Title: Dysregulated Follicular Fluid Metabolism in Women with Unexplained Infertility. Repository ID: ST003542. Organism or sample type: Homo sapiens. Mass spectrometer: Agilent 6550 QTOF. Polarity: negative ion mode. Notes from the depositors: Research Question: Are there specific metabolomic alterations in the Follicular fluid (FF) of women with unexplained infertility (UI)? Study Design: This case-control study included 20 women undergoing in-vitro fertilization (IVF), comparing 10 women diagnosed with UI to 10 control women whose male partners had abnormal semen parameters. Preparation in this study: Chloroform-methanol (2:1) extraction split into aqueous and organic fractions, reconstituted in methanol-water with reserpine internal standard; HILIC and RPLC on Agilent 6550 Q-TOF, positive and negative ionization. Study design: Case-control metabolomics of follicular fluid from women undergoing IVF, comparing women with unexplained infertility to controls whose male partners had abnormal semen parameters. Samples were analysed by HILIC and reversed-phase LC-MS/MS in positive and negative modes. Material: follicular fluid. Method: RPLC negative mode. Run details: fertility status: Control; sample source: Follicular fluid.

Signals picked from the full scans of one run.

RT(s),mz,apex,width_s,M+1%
560,514.2982,1.8e4,31,31
560,421.2190,8.6e3,31,-
560,349.2657,7.9e3,24,-
560,497.2863,6.8e3,35,33
560,592.2928,6.6e3,43,-
563,554.3338,1.1e5,27,26
563,544.3102,8.3e4,24,26
563,494.3172,6.9e4,27,26
563,391.2781,3.9e4,24,25
563,526.3412,2.6e4,31,29
563,516.3097,2.3e4,27,27
563,975.6279,2.3e4,24,55
563,621.2928,1.8e4,43,33
563,483.3600,1.7e4,38,31
563,461.3190,1.2e4,51,-
563,598.2859,1.2e4,36,32
563,588.2526,1.0e4,24,31
563,467.3263,9.3e3,25,-
563,479.3282,7.6e3,43,-
563,435.3042,7.5e3,51,-
563,606.3163,6.3e3,27,37
563,616.3500,5.3e3,32,-
566,325.1785,3.2e5,38,19
566,299.2530,4.6e4,35,19
566,293.1731,3.8e4,39,14
566,552.3568,2.1e4,36,31
566,437.3183,1.9e4,39,28
566,592.3505,1.8e4,32,32
566,582.3206,1.8e4,21,34
566,492.3379,1.6e4,32,41
566,393.2917,1.0e4,21,27
566,457.3433,6.4e3,28,-
566,305.2409,5.5e3,32,-
570,463.3347,5.0e4,43,-
570,433.2284,3.5e4,38,24
570,457.2282,2.1e4,38,28
570,597.2945,2.0e4,38,-
570,329.2415,1.2e4,28,24
570,447.3039,1.1e4,20,33
570,834.5190,8.5e3,42,47
